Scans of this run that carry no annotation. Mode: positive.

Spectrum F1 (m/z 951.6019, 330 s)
437.1913 (100), 438.1948 (23), 537.3894 (17), 305.1226 (9), 538.3981 (8), 436.1847 (6), 442.3040 (6), 135.0825 (6), 388.9923 (6), 621.8058 (6), 303.1718 (6), 620.2781 (6), 749.1223 (5), 244.8477 (5), 303.1094 (5), 496.8131 (5), 239.2062 (5), 401.0532 (5), 439.1931 (5), 496.9063 (5), 587.0961 (5), 541.3973 (5), 344.9076 (5), 245.1062 (5), 617.6982 (5), 133.0608 (4), 458.2339 (4), 394.2545 (4)

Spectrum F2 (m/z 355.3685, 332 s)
296.2946 (100), 297.2938 (30), 63.9832 (21), 233.0376 (21), 298.3018 (17), 154.0242 (17), 174.1142 (16), 216.9281 (16), 217.0572 (15), 205.0529 (13), 107.0845 (13), 307.0343 (13), 312.2878 (12), 317.1428 (12), 109.0979 (12), 121.1007 (11), 133.0769 (11), 173.0496 (11), 188.0414 (10), 189.0280 (10), 353.1736 (10), 321.1410 (9), 179.9213 (9), 295.7565 (9), 313.2101 (9), 335.1445 (8), 257.0806 (8), 135.0797 (7)

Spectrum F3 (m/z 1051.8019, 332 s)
537.3922 (100), 538.3984 (45), 539.3882 (20), 540.3862 (8), 436.4675 (6), 733.3270 (6), 526.6383 (5), 537.3251 (5), 217.1217 (5), 321.2320 (5), 573.8567 (5), 294.1705 (5), 536.9561 (5), 491.7683 (4), 511.9526 (4), 538.9134 (4), 703.2172 (4), 343.1025 (4), 407.2833 (4), 491.1863 (4), 538.3360 (4), 323.1649 (4), 530.2941 (4), 527.7991 (4), 575.0206 (4), 944.0068 (4), 308.8990 (4), 607.6974 (4)

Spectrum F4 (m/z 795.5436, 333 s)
795.5405 (100), 537.4217 (17), 204.9333 (16), 378.8416 (16), 502.9142 (16), 537.3814 (15), 657.3085 (15), 463.2241 (14), 570.5433 (14), 464.0855 (13), 538.4111 (13), 606.1434 (12), 366.6875 (12), 204.9818 (11), 401.1850 (11), 694.7719 (11), 474.8449 (10), 720.4649 (10), 322.9288 (10), 669.0253 (10), 220.9777 (9), 240.9487 (9), 415.2714 (9), 774.9615 (9), 465.2310 (9), 593.8821 (9), 540.3978 (8), 484.7675 (8)

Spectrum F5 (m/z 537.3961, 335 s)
433.9349 (100), 247.2268 (79), 321.9245 (76), 455.9789 (76), 410.1161 (75), 165.0743 (72), 467.0961 (70), 260.9341 (69), 452.2000 (67), 421.2141 (64), 268.1203 (63), 269.9027 (63), 278.8999 (63), 436.2848 (63), 203.8947 (61), 438.9078 (61), 446.0250 (61), 455.8302 (61), 461.1660 (61), 408.3245 (60), 449.5038 (58), 158.9614 (57), 365.1798 (57), 371.2063 (57), 369.2111 (55), 405.1774 (55), 535.3111 (55), 327.9159 (54)

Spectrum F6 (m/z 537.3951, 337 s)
537.3931 (100), 369.1919 (17), 246.1326 (14), 514.1978 (12), 450.2551 (11), 210.9748 (11), 144.9077 (10), 213.0411 (10), 372.2307 (10), 387.1732 (10), 152.9974 (10), 262.1153 (10), 431.9470 (10), 150.9276 (10), 302.9709 (10), 331.9794 (10), 136.9855 (10), 175.9865 (9), 342.4025 (9), 231.1062 (9), 234.0596 (9), 365.9941 (9), 136.1110 (9), 203.1223 (9), 329.9765 (9), 412.2187 (9), 196.9799 (9), 224.8765 (9)

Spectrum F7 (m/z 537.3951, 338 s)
537.3960 (100), 369.2074 (16), 135.9926 (15), 499.2833 (15), 133.0564 (14), 220.9985 (14), 247.0829 (14), 189.0801 (13), 173.8492 (13), 229.0896 (13), 252.0287 (13), 380.9133 (13), 299.9509 (12), 339.8809 (12), 436.2309 (12), 455.9451 (12), 210.1172 (11), 398.7889 (11), 347.3667 (11), 389.9433 (11), 525.9310 (11), 189.0500 (11), 210.8882 (11), 494.2749 (11), 371.9936 (10), 403.9646 (10), 261.1175 (10), 381.9084 (10)

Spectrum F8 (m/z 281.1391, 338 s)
133.0657 (100), 149.0702 (63), 185.1136 (59), 123.1154 (56), 103.0534 (51), 105.0369 (51), 130.0817 (49), 149.0264 (49), 123.0757 (47), 152.0791 (45), 157.0152 (45), 184.1184 (44), 179.9588 (43), 256.0798 (42), 179.1028 (41), 139.9365 (38), 243.1194 (37), 216.9518 (35), 213.9456 (34), 141.0571 (33), 208.1197 (32), 234.9894 (28)

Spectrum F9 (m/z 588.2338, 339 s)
218.0775 (100), 175.0363 (68), 150.8323 (32), 339.9836 (31), 176.0351 (30), 323.1400 (29), 333.9262 (29), 135.0034 (28), 492.8025 (26), 296.0992 (26), 514.7263 (26), 407.2314 (25), 520.8086 (25), 278.9731 (23), 322.1282 (23), 203.0033 (22), 183.1286 (22), 218.1353 (22), 282.1970 (21), 253.0186 (20), 463.1044 (20), 160.1129 (19), 127.0307 (19), 145.0252 (19), 322.1568 (19), 333.1628 (19), 382.8503 (19), 299.9647 (18)

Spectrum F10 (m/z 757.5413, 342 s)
537.3928 (100), 538.3914 (62), 644.8961 (13), 335.1199 (13), 377.4481 (13), 524.1974 (13), 511.3312 (13), 540.3882 (12), 439.6584 (12), 540.4253 (12), 413.9662 (11), 731.4794 (11), 163.0322 (11), 233.1044 (11), 372.0886 (10), 627.0330 (10), 539.4032 (10), 755.3071 (10), 456.7951 (9), 617.0109 (9), 225.0078 (9), 289.1568 (9), 717.7745 (9), 287.1668 (9), 248.8660 (8), 444.1017 (8), 244.2159 (7), 496.5515 (7)

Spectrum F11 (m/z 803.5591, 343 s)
537.3920 (100), 538.3938 (44), 539.3954 (19), 289.1555 (10), 537.4788 (10), 309.1932 (7), 401.8706 (7), 243.1191 (6), 579.3429 (6), 305.0842 (6), 453.5041 (6), 193.0469 (6), 286.1422 (6), 533.6449 (6), 301.0338 (5), 605.3688 (5), 323.3328 (5), 365.1148 (5), 479.3875 (5), 538.6960 (5), 541.8881 (5), 540.3763 (5), 560.8337 (5), 574.8294 (5), 616.5509 (5), 538.4881 (5), 537.7402 (4), 450.1027 (4)

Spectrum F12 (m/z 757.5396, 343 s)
537.3934 (100), 538.3953 (43), 539.4042 (26), 241.1030 (21), 541.4064 (20), 128.9521 (19), 466.1282 (19), 543.2744 (19), 282.1097 (17), 416.9274 (17), 515.9591 (17), 619.1185 (17), 232.9312 (16), 171.1356 (16), 288.0240 (16), 116.9168 (15), 436.1679 (15), 607.6677 (15), 530.8943 (14), 315.1784 (14), 496.6001 (14), 540.4343 (14), 381.8845 (13), 598.9706 (13), 540.3695 (13), 238.0965 (12), 252.1705 (12), 335.1890 (12)

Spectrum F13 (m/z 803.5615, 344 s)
537.3922 (100), 538.3840 (32), 539.3819 (23), 239.0523 (17), 291.2284 (15), 449.8411 (15), 311.8518 (14), 235.0594 (13), 250.9111 (13), 473.3322 (13), 739.4896 (13), 289.1617 (13), 493.1644 (13), 291.1638 (12), 538.2615 (12), 288.9030 (12), 312.6607 (12), 316.1899 (11), 392.8567 (11), 290.1391 (11), 301.1583 (11), 411.0435 (11), 537.4542 (11), 532.8316 (10), 473.1337 (10), 510.1482 (10), 536.9606 (10), 742.8382 (10)

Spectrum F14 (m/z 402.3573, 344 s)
283.2608 (100), 90.9278 (56), 284.2681 (55), 173.0836 (34), 310.9562 (34), 123.1176 (33), 186.0923 (33), 356.7434 (33), 277.8338 (32), 242.9237 (30), 285.2576 (30), 137.0344 (27), 188.0386 (27), 139.0056 (27), 315.8751 (27), 347.1846 (26), 349.0674 (26), 359.2552 (25), 138.0264 (23), 214.1201 (23), 233.1014 (23), 296.0338 (23), 301.9843 (23), 309.0358 (23), 223.1278 (22), 282.8792 (22), 286.2770 (21), 225.9432 (19)

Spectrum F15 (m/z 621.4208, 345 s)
621.4148 (100), 242.9560 (45), 396.4746 (45), 164.9617 (43), 220.9598 (40), 349.8971 (40), 240.9618 (38), 297.2096 (37), 411.1484 (35), 396.2884 (33), 488.1693 (33), 440.8361 (31), 539.4032 (31), 107.9823 (30), 425.0377 (30), 537.3901 (30), 319.2409 (29), 390.2220 (29), 408.4127 (29), 392.7502 (28), 312.1577 (28), 334.3916 (28), 410.1441 (28), 299.1066 (26), 331.1891 (26), 222.9465 (25), 619.4258 (25), 343.2684 (25)

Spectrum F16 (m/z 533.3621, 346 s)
533.3690 (100), 225.1393 (27), 408.9279 (27), 242.0405 (26), 308.9030 (25), 105.0031 (24), 235.9108 (22), 218.9910 (22), 143.0164 (21), 433.9432 (21), 258.9606 (21), 330.9648 (21), 384.8427 (21), 265.2212 (20), 472.8519 (20), 385.1707 (19), 246.1295 (18), 345.1444 (18), 520.1681 (18), 213.9456 (18), 418.1194 (18), 144.0178 (16), 403.1767 (16), 301.1446 (15), 361.9388 (15), 361.9086 (15), 487.3783 (14), 267.8011 (14)

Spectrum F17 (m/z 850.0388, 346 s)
537.3975 (100), 807.9962 (94), 710.0161 (46), 538.3778 (41), 656.9666 (37), 459.9401 (33), 273.0443 (31), 280.9211 (30), 415.7866 (30), 808.0869 (30), 848.5176 (30), 336.1629 (30), 286.1829 (28), 632.7728 (28), 675.4706 (28), 691.5020 (27), 460.7942 (26), 563.9731 (26), 531.8630 (25), 539.3967 (25), 655.9620 (24), 538.4240 (23), 599.7265 (22), 658.7023 (22), 846.5190 (22), 847.5266 (22), 666.3611 (21), 667.6565 (21)

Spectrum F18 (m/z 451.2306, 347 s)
451.2280 (100), 242.0096 (10), 151.0010 (10), 193.0942 (10), 447.3964 (10), 371.2063 (9), 430.2611 (9), 441.0328 (8), 170.0388 (8), 279.8813 (8), 280.9579 (8), 372.1310 (8), 169.0229 (8), 413.2783 (8), 340.0606 (7), 64.0661 (7), 261.0370 (5), 406.2118 (4), 183.8942 (3), 253.0439 (3), 273.7124 (3), 281.8259 (2)

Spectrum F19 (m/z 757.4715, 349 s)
757.4634 (100), 407.1872 (32), 393.1293 (23), 480.5131 (22), 388.3374 (21), 449.0652 (21), 244.1042 (20), 652.8463 (20), 429.6875 (20), 242.1862 (19), 538.4070 (19), 289.2112 (18), 537.4016 (18), 578.7689 (17), 217.8762 (16), 300.0060 (16), 381.8033 (16), 439.5378 (16), 461.0806 (16), 723.5938 (16), 269.1056 (15), 347.1664 (15), 372.1541 (15), 597.4040 (15), 621.2853 (14), 601.6682 (13), 287.1468 (12), 400.9141 (12)

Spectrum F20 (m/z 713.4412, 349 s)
713.4431 (100), 537.3900 (29), 315.1953 (16), 177.1079 (16), 260.9953 (15), 328.1611 (14), 133.0862 (14), 503.3519 (14), 438.8162 (13), 320.9005 (12), 185.1082 (12), 366.0971 (12), 287.1266 (11), 140.8208 (11), 315.1683 (10), 394.3260 (10), 435.1881 (10), 465.1367 (10), 711.7994 (10), 328.3486 (10), 172.0667 (10), 234.9955 (10), 463.2534 (10), 324.7914 (9), 371.2332 (9), 533.2135 (9), 628.0756 (9), 194.0468 (8)

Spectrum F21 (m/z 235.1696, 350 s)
179.1078 (100), 123.0456 (37), 180.1090 (31), 135.0427 (24), 219.1428 (23), 178.9190 (23), 133.0666 (22), 167.1030 (21), 68.9247 (21), 70.9755 (21), 44.9451 (20), 115.0563 (18), 124.0469 (18), 130.0749 (18), 187.1065 (18), 105.0634 (18), 121.0964 (17), 107.0513 (16), 125.0643 (16), 98.9749 (16), 164.0836 (15), 96.0366 (14), 195.0906 (13), 128.1210 (13), 186.9350 (12), 220.7736 (11), 217.1335 (10), 163.0908 (9)

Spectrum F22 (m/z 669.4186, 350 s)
669.4175 (100), 386.1949 (13), 184.1157 (12), 243.1287 (11), 266.9875 (10), 214.1145 (10), 371.9506 (10), 537.3912 (10), 295.9073 (10), 155.0536 (9), 286.1863 (9), 371.1565 (8), 106.9816 (8), 357.2100 (8), 416.2414 (8), 538.4010 (8), 613.5850 (8), 603.1434 (7), 157.0975 (7), 318.9070 (7), 350.8698 (7), 419.2217 (7), 621.1265 (7), 539.3880 (7), 170.0941 (7), 269.1970 (7), 666.4127 (7), 311.3040 (7)

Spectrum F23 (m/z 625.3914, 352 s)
625.3892 (100), 200.0986 (19), 463.2671 (18), 373.0070 (17), 622.4237 (17), 227.1477 (16), 216.9840 (16), 261.1593 (16), 323.0612 (16), 201.0090 (16), 394.7767 (16), 235.1267 (15), 220.9423 (14), 316.0912 (14), 363.2389 (14), 594.1151 (14), 307.1479 (13), 480.5044 (13), 538.3964 (13), 555.0566 (13), 130.9936 (12), 537.2379 (12), 234.9925 (12), 175.9787 (12), 359.1461 (12), 623.3409 (11), 225.1483 (11), 279.2158 (11)

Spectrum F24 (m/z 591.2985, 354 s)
307.1430 (100), 521.5811 (23), 282.9398 (21), 200.9752 (21), 175.2192 (20), 168.8885 (19), 175.9339 (19), 317.8488 (19), 353.1516 (18), 173.0131 (18), 485.0482 (17), 215.1264 (17), 278.0763 (16), 226.1260 (16), 481.2291 (16), 245.1471 (15), 279.1527 (15), 308.1437 (15), 487.3699 (14), 589.4301 (14), 234.9956 (14), 244.1447 (14), 299.0726 (14), 307.2090 (14), 372.1274 (14), 311.2655 (14), 368.0076 (14), 588.4238 (14)

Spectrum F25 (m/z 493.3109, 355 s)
493.3121 (100), 186.9242 (12), 156.9778 (11), 182.0797 (10), 155.0710 (10), 119.0725 (10), 394.3419 (10), 116.9794 (9), 199.0190 (9), 244.1296 (9), 307.9839 (9), 139.0761 (9), 228.1537 (8), 142.0588 (8), 170.9277 (8), 421.2103 (8), 243.1133 (8), 295.1889 (8), 261.1240 (8), 365.1572 (7), 164.9670 (7), 381.1815 (7), 241.0323 (7), 394.1799 (7), 476.7424 (7), 241.1466 (6), 205.0246 (6), 359.2443 (6)

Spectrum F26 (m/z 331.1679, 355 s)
219.0393 (100), 276.0488 (25), 228.1847 (24), 149.0948 (23), 103.0558 (23), 101.9472 (20), 150.9570 (20), 145.0516 (20), 243.0822 (19), 121.1009 (19), 127.0128 (18), 182.9455 (18), 187.0168 (18), 109.0648 (18), 205.0531 (17), 220.0409 (17), 302.0504 (17), 311.1847 (17), 68.9362 (16), 241.2719 (16), 244.2038 (16), 240.2745 (16), 288.1798 (16), 221.2590 (15), 121.0614 (15), 244.0514 (14), 147.1180 (14), 221.1791 (14)

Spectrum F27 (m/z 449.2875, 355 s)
342.2408 (100), 282.2171 (91), 359.2594 (89), 112.0448 (87), 127.0330 (87), 145.0756 (83), 419.1948 (81), 351.1198 (80), 369.1463 (80), 386.1012 (80), 397.2007 (80), 145.9880 (78), 178.9696 (78), 402.3941 (78), 155.0734 (76), 392.0331 (76), 143.0664 (74), 313.1857 (74), 159.0193 (72), 350.2811 (72), 360.2447 (72), 193.8861 (70), 144.0394 (67), 156.9529 (65), 337.1747 (63), 387.1657 (63), 388.0513 (63), 426.2003 (56)

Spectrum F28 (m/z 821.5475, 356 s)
537.3927 (100), 538.3948 (59), 239.0926 (53), 476.0995 (49), 540.3704 (48), 482.0197 (45), 511.3318 (45), 615.0800 (45), 303.2034 (44), 538.7708 (44), 687.3583 (44), 307.2230 (43), 373.1686 (43), 260.0637 (42), 349.7635 (42), 539.4236 (42), 158.9691 (40), 186.0599 (40), 738.4895 (40), 245.9517 (38), 311.2234 (38), 173.0786 (36), 587.8640 (36), 683.8770 (35), 405.1456 (34), 184.0914 (33), 241.1157 (33), 391.0053 (33)

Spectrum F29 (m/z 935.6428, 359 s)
421.2288 (100), 422.2369 (35), 419.1780 (32), 321.1381 (19), 221.0564 (14), 538.3979 (13), 322.1474 (13), 423.2409 (9), 490.2249 (8), 288.1828 (8), 321.1819 (8), 70.8798 (8), 364.8866 (8), 423.0743 (8), 316.2217 (7), 357.1343 (7), 420.9972 (7), 537.3882 (7), 729.3275 (7), 180.7952 (7), 203.0408 (7), 292.1733 (7), 385.1665 (7), 588.2298 (7), 642.7343 (7), 420.9237 (7), 228.2676 (6), 537.3995 (6)

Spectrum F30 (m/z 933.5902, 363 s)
419.1771 (100), 537.3913 (27), 538.3984 (22), 340.8613 (21), 512.0386 (18), 227.0427 (17), 383.2437 (17), 588.3127 (17), 292.7353 (16), 292.9328 (16), 262.1155 (15), 417.3873 (14), 423.2204 (14), 539.8337 (14), 539.3898 (14), 421.3409 (13), 773.3780 (13), 416.2292 (13), 625.0167 (13), 421.1898 (12), 521.9311 (12), 540.4026 (12), 596.3975 (12), 420.1741 (11), 618.7034 (11), 356.8866 (11), 374.9084 (11), 583.3796 (11)

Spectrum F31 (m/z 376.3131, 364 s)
102.0904 (100), 311.2928 (34), 128.1075 (27), 325.2256 (25), 123.1177 (24), 312.2997 (24), 185.1786 (23), 202.1054 (23), 179.0788 (22), 153.0403 (21), 95.9996 (20), 184.1130 (20), 374.2304 (20), 208.9561 (18), 135.1168 (17), 95.1007 (17), 181.1275 (16), 219.0176 (16), 368.3579 (16), 369.3517 (16), 97.9261 (15), 309.1271 (15), 331.2148 (15), 123.9671 (14), 302.1956 (14), 336.3018 (12), 368.0992 (12), 350.2997 (5)

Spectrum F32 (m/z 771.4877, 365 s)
771.4854 (100), 537.3872 (36), 184.0995 (21), 769.6629 (17), 371.1412 (16), 435.2213 (16), 264.9555 (16), 287.1569 (16), 315.1329 (16), 526.1683 (15), 562.0134 (15), 262.1090 (15), 268.0878 (14), 302.8984 (14), 588.7472 (14), 685.3677 (14), 403.2168 (14), 500.1731 (14), 689.7971 (14), 709.5602 (13), 764.5528 (13), 613.3386 (13), 632.0723 (13), 701.4085 (13), 294.9427 (13), 539.4637 (13), 599.0250 (13), 639.8320 (13)

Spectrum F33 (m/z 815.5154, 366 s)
815.5098 (100), 537.3949 (37), 538.3905 (23), 107.9617 (21), 399.8985 (14), 535.2284 (12), 177.1212 (12), 319.9600 (12), 554.3768 (12), 445.0882 (11), 214.1145 (11), 332.1536 (11), 375.1743 (11), 539.4050 (11), 347.2332 (11), 305.9091 (10), 318.1611 (10), 394.3299 (10), 648.7487 (10), 176.9358 (10), 386.1285 (10), 520.7540 (10), 681.5314 (10), 771.3037 (10), 426.8085 (10), 463.2414 (10), 128.9491 (9), 129.9909 (9)

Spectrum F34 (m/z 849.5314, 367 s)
537.3920 (100), 538.3940 (43), 539.3887 (27), 335.1204 (19), 808.0002 (7), 336.1311 (7), 101.0568 (5), 249.1143 (5), 369.1963 (5), 535.2237 (5), 339.1656 (5), 338.1437 (5), 279.1426 (5), 337.1380 (5), 268.8737 (4), 781.2520 (4), 123.1176 (4), 538.8998 (4), 614.4727 (4), 380.2100 (4), 415.0930 (4), 482.9900 (4), 181.8192 (4), 333.2550 (4), 335.9149 (4), 436.3638 (4), 540.4001 (4), 787.0204 (4)

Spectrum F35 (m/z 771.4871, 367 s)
771.4822 (100), 608.1689 (10), 539.0477 (10), 172.0718 (10), 157.0850 (9), 357.8761 (9), 566.1116 (9), 391.2294 (9), 233.1714 (8), 550.0317 (8), 216.1053 (8), 246.1077 (8), 435.2170 (8), 200.1070 (8), 271.1566 (7), 468.9821 (7), 489.1860 (7), 751.0579 (7), 228.1386 (7), 296.0306 (7), 620.6504 (7), 684.0900 (7), 714.4142 (7), 479.2443 (7), 537.4128 (7), 203.0827 (7), 245.1407 (7), 507.2711 (7)

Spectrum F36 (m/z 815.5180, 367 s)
537.3904 (100), 538.3965 (31), 815.5072 (23), 540.4086 (11), 301.1365 (9), 539.3851 (7), 666.8700 (7), 498.5630 (7), 184.1129 (6), 326.9291 (6), 452.8224 (6), 303.1235 (6), 463.2113 (6), 371.9621 (6), 263.7258 (5), 281.1280 (5), 297.2372 (5), 495.5057 (5), 284.0791 (5), 406.2800 (5), 470.2847 (5), 551.2881 (5), 302.1575 (5), 302.1333 (5), 404.2885 (5), 301.1757 (5), 459.1508 (5), 479.2454 (5)

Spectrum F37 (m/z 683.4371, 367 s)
683.4313 (100), 598.3318 (22), 156.0763 (21), 261.0981 (19), 597.3148 (15), 598.4161 (14), 517.1674 (13), 281.0446 (13), 466.1846 (13), 298.9864 (12), 127.0441 (12), 171.0603 (12), 287.1410 (12), 173.0706 (11), 416.4728 (11), 313.1327 (11), 535.3848 (11), 110.8617 (11), 383.1617 (11), 316.9976 (11), 273.1371 (11), 600.3457 (10), 680.4694 (10), 111.0378 (9), 419.2435 (9), 174.0381 (9), 214.1174 (9), 401.1212 (9)

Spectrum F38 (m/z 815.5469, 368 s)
537.3929 (100), 538.3956 (49), 539.3950 (11), 301.1392 (4)

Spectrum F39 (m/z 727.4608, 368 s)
727.4560 (100), 641.3390 (11), 685.4308 (7), 200.1086 (7), 419.2192 (7), 419.3251 (7), 710.5892 (6), 468.3144 (5), 480.8317 (5), 239.8132 (5), 334.2791 (5), 606.4867 (5), 123.1530 (5), 155.0685 (5), 239.9427 (5), 171.0083 (5), 243.1070 (5), 463.2415 (4), 127.0374 (4), 156.0695 (4), 534.3815 (4), 567.8322 (4), 575.3409 (4), 412.0978 (4), 511.0302 (4), 573.3614 (4), 580.2735 (4), 581.2952 (4)

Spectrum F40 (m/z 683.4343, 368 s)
683.4319 (100), 597.3253 (16), 184.1049 (10), 331.1770 (9), 611.3329 (6), 128.0557 (6), 435.2204 (6), 598.3628 (6), 598.3279 (6), 234.8583 (5), 333.2573 (5), 419.2234 (5), 319.0421 (5), 171.0604 (5), 140.0731 (5), 162.9130 (5), 232.0901 (5), 681.3289 (5), 142.0635 (5), 420.2223 (5), 261.1754 (5), 319.1239 (5), 542.8623 (5), 569.7119 (5), 382.8269 (5), 134.9988 (4), 214.1174 (4), 113.0519 (4)

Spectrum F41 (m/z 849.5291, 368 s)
537.3919 (100), 539.3884 (62), 538.3951 (48), 523.9474 (36), 626.7545 (32), 307.0694 (32), 335.1239 (32), 337.0979 (32), 371.1796 (32), 161.0259 (31), 511.1337 (30), 607.3251 (30), 378.9503 (30), 540.3981 (30), 494.7707 (29), 728.9039 (29), 301.1427 (28), 369.1998 (28), 228.9089 (28), 805.1874 (28), 807.9888 (28), 451.9717 (27), 493.9697 (26), 616.3492 (26), 142.1466 (25), 298.0649 (25), 350.0725 (25), 670.9935 (25)

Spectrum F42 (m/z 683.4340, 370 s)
683.4283 (100), 243.1239 (8), 305.0707 (6), 419.1811 (6), 183.1016 (6), 216.1010 (5), 458.8055 (5), 170.0916 (5), 189.0500 (5), 622.8839 (5), 681.4951 (5), 141.0476 (5), 185.0768 (5), 287.1385 (5), 235.0615 (4), 405.1455 (4), 681.4327 (4), 257.1447 (4), 262.0961 (4), 256.9181 (4), 312.0068 (4), 320.1345 (4), 331.1869 (4), 385.8470 (4), 673.5583 (4), 244.1259 (4), 579.5737 (4), 662.3241 (4)

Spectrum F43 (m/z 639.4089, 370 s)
639.4072 (100), 553.3021 (8), 513.2717 (6), 156.0714 (6), 171.0630 (6), 287.1411 (5), 375.1989 (5), 567.3191 (5), 301.1409 (5), 498.2920 (4), 155.0719 (4), 420.2304 (4), 244.1197 (4), 362.1909 (4), 89.0605 (3), 415.1214 (3), 361.1888 (3), 215.0908 (3), 232.0847 (3), 277.1875 (3), 554.3066 (3), 593.9405 (3), 200.0929 (3), 193.9886 (3), 274.1341 (3), 414.8539 (3), 233.1046 (3), 637.4127 (3)

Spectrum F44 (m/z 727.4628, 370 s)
727.4564 (100), 264.0589 (34), 259.1401 (33), 385.1592 (28), 502.8921 (28), 649.7681 (27), 209.9816 (25), 299.9819 (24), 217.0163 (23), 507.8855 (23), 686.4219 (23), 540.4026 (23), 232.9315 (22), 391.2374 (22), 470.9713 (22), 341.3134 (22), 449.2803 (22), 508.1771 (22), 216.9518 (21), 484.1587 (21), 314.8645 (20), 409.1616 (20), 428.0018 (20), 560.4481 (20), 229.0896 (20), 148.1458 (19), 281.9764 (19), 402.9052 (19)

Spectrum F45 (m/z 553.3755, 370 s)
551.3557 (100), 385.1592 (46), 301.1380 (37), 313.1830 (26), 376.0577 (26), 200.0986 (25), 223.1399 (25), 553.3687 (24), 164.9389 (22), 227.0697 (22), 263.2025 (22), 388.4120 (22), 324.2214 (22), 532.0973 (22), 117.9544 (21), 551.2369 (21), 261.1657 (21), 297.0623 (21), 403.1877 (21), 330.8925 (20), 143.0926 (20), 216.0907 (20), 234.9998 (20), 262.0510 (20), 311.0056 (20), 127.0352 (19), 312.1580 (19), 156.0739 (18)

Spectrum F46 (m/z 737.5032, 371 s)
737.5029 (100), 234.9833 (37), 223.1310 (27), 485.0087 (27), 216.9809 (25), 410.0599 (24), 371.1549 (23), 142.1561 (22), 420.2997 (19), 635.8058 (19), 144.9653 (19), 386.1950 (18), 424.1892 (18), 133.0678 (17), 241.0044 (17), 385.1737 (17), 734.8753 (17), 378.9735 (16), 385.3623 (16), 537.3905 (16), 589.3317 (16), 430.8559 (15), 544.0222 (15), 308.9802 (15), 655.3558 (15), 203.0345 (14), 207.0530 (14), 226.0751 (14)

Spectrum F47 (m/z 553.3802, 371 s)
551.3535 (100), 465.2423 (22), 313.1826 (18), 95.0115 (14), 245.1470 (14), 170.9068 (10), 550.6109 (10), 127.0371 (10), 171.0653 (10), 218.0702 (10), 219.0795 (10), 102.0959 (9), 235.1268 (9), 164.9644 (8), 316.1301 (8), 453.9371 (8), 275.1302 (8), 287.1383 (8), 327.1559 (8), 445.2058 (8), 505.4708 (8), 551.2711 (8), 94.0246 (8), 248.8726 (8), 403.2888 (8), 483.6771 (8), 543.9665 (8), 408.8396 (8)

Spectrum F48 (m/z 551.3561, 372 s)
551.3519 (100), 465.2423 (15), 171.0571 (11), 186.0896 (9), 313.1862 (6), 115.9633 (6), 395.4886 (6), 303.1432 (6), 392.0959 (5), 127.0366 (5), 246.0733 (5), 287.1488 (5), 215.0843 (5), 548.9026 (5), 125.0553 (5), 423.7463 (5), 479.2681 (5), 322.8822 (4), 314.2395 (4), 361.6965 (4), 425.2061 (4), 149.9487 (4), 250.9049 (4), 360.2369 (4), 111.0382 (4), 199.1171 (4), 243.1268 (4), 265.2697 (4)

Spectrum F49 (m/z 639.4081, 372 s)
639.4016 (100), 235.1297 (17), 413.2579 (16), 314.1760 (15), 605.8248 (15), 135.0797 (15), 449.9384 (15), 553.2798 (15), 201.0089 (15), 227.1926 (15), 241.0074 (14), 159.0769 (14), 303.1373 (13), 146.8742 (12), 162.9662 (12), 234.9954 (12), 584.3893 (12), 597.4280 (12), 226.9436 (12), 419.2230 (12), 155.0634 (12), 184.8915 (12), 214.1144 (12), 514.2662 (12), 220.9954 (11), 242.0033 (11), 341.2213 (11), 469.2449 (11)

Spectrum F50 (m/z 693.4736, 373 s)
693.4705 (100), 144.9604 (32), 403.1807 (23), 575.2069 (15), 235.0107 (14), 303.1442 (14), 537.4222 (14), 215.0386 (14), 246.1170 (13), 616.3043 (13), 168.1055 (13), 525.2874 (13), 643.7444 (13), 301.1342 (13), 127.9903 (12), 245.0814 (12), 197.0554 (12), 415.2713 (11), 536.1541 (11), 222.0174 (11), 419.1839 (11), 473.2501 (11), 528.3801 (11), 683.0231 (11), 492.2015 (10), 612.8356 (10), 52.9452 (10), 385.1512 (10)

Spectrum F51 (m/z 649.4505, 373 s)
649.4472 (100), 219.0145 (4), 222.1420 (4), 481.2529 (4), 537.3856 (4), 331.1603 (4), 257.9654 (3), 538.3895 (3), 202.9947 (3), 616.6602 (3), 358.7236 (3), 160.9879 (3), 387.3965 (3), 592.5489 (3), 180.9480 (3), 299.8921 (3), 441.0620 (3), 555.2345 (3), 134.9664 (3), 450.3100 (3), 370.3247 (3), 231.0699 (3), 413.1568 (3), 372.0618 (3), 375.1934 (3), 598.2164 (3), 346.2286 (2), 482.2689 (2)

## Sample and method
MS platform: maXis
Study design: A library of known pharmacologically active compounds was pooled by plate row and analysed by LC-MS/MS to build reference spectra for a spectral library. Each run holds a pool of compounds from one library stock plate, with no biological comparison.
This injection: dose: 10 µM; run type: standard; extract: methanol
Data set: NIH Pharmacologically Active Library
